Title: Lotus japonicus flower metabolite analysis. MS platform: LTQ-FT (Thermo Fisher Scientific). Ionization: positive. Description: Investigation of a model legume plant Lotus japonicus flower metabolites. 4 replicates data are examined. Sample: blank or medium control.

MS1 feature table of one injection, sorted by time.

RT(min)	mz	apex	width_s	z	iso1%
10.17	249.214	6.7e2	8	-	-
10.18	207.159	1.8e3	18	-	-
10.18	391.278	7.3e2	18	-	-
10.20	224.185	2.2e3	16	-	-
10.20	250.209	1.8e3	17	-	-
10.28	250.209	1.6e3	7	-	-
10.28	267.236	1.5e3	11	-	-
10.41	224.185	2.3e3	16	-	-
10.43	232.980	9.5e2	22	-	-
10.45	250.209	1.8e3	15	-	-
10.49	207.159	2.3e3	38	-	-
10.56	267.235	1.9e3	24	-	-
10.59	436.348	6.3e2	14	-	-
10.70	611.182	9.1e2	7	-	-
10.72	536.165	1.1e3	9	-	-
10.78	294.268	5.6e2	14	-	-
10.83	391.278	8.7e2	10	-	-
10.85	322.295	1.4e3	33	-	-
10.88	224.186	2.3e3	10	-	-
10.89	392.287	1.7e3	35	-	-
10.93	271.188	1.5e3	22	-	-
10.95	207.159	1.2e3	9	-	-
10.97	1023.003	9.1e2	12	-	-
10.99	1222.995	1.4e3	57	-	-
11.05	391.278	5.7e2	22	-	-
11.08	250.209	1.4e3	10	-	-
11.09	223.454	1.5e3	10	-	-
11.09	294.268	8.2e2	15	-	-
11.13	267.235	1.7e3	44	-	-
11.18	324.216	1.0e3	8	-	-
11.18	611.183	7.6e2	9	-	-
11.22	686.201	8.6e2	6	-	-
11.23	253.220	8.5e2	18	-	-
11.31	464.373	1.7e3	31	-	-
11.33	250.209	2.3e3	8	-	-
11.43	322.295	2.1e3	26	-	-
11.45	1322.989	1.1e3	38	-	-
11.51	391.278	8.5e2	13	-	-
11.58	1123.000	1.1e3	17	-	-
11.66	271.187	1.8e3	11	-	-
11.66	294.269	4.7e2	8	-	-
11.73	207.158	1.8e3	14	-	-
11.74	267.236	2.1e3	12	-	-
11.80	253.219	6.1e2	7	-	-
11.84	324.206	9.3e2	16	-	-
11.86	207.159	1.2e3	25	-	-
11.86	685.202	1.1e3	12	-	-
11.86	758.222	8.3e2	18	-	-
11.88	250.209	2.0e3	7	-	-
11.88	267.235	1.7e3	13	-	-
11.90	224.185	2.2e3	16	-	-
11.90	436.347	8.1e2	10	-	-
11.91	223.456	1.0e3	10	-	-
11.98	324.207	9.6e2	14	-	-
12.04	1122.999	1.2e3	17	-	-
12.08	436.334	1.5e3	33	-	-
12.24	267.235	2.1e3	17	-	-
12.30	391.278	6.8e2	14	-	-
12.34	207.159	1.6e3	33	-	-
12.34	1322.987	1.4e3	33	-	-
12.35	267.235	1.9e3	18	-	-
12.37	224.185	2.0e3	12	-	-
12.37	520.435	1.1e3	9	-	-
12.45	322.295	1.7e3	39	-	-
12.47	324.206	8.9e2	16	-	-
12.55	1122.998	1.4e3	13	-	-
12.57	392.287	1.5e3	53	-	-
12.57	922.009	1.1e3	24	-	-
12.63	391.278	7.2e2	19	-	-
12.65	267.235	1.8e3	21	-	-
12.65	271.187	1.7e3	29	-	-
12.65	611.183	1.1e3	17	-	-
12.67	464.373	1.6e3	62	-	-
12.69	294.269	7.9e2	9	-	-
12.71	224.185	2.0e3	27	-	-
12.73	223.456	1.1e3	9	-	-
12.73	520.435	8.8e2	12	-	-
12.77	207.159	1.7e3	16	-	-
12.83	436.334	1.4e3	34	-	-
12.85	271.188	1.9e3	15	-	-
12.93	1222.993	1.4e3	31	-	-
13.00	207.159	2.0e3	21	-	-
13.04	536.165	9.2e2	20	-	-
13.06	224.186	2.0e3	6	-	-
13.06	250.209	1.4e3	8	-	-
13.08	324.206	1.2e3	5	-	-
13.08	436.347	6.2e2	12	-	-
13.18	611.183	1.0e3	8	-	-
13.26	224.185	2.1e3	6	-	-
13.30	322.295	1.7e3	45	-	-
13.34	207.159	1.6e3	8	-	-
13.36	224.185	2.3e3	11	-	-
13.36	250.209	1.6e3	28	-	-
13.38	1322.989	8.7e2	10	-	-
13.40	1122.999	9.6e2	14	-	-
13.40	324.206	5.0e2	11	-	-
13.42	223.455	8.9e2	11	-	-
13.46	1222.997	9.7e2	33	-	-
13.48	520.436	1.1e3	11	-	-
13.48	436.347	6.9e2	7	-	-
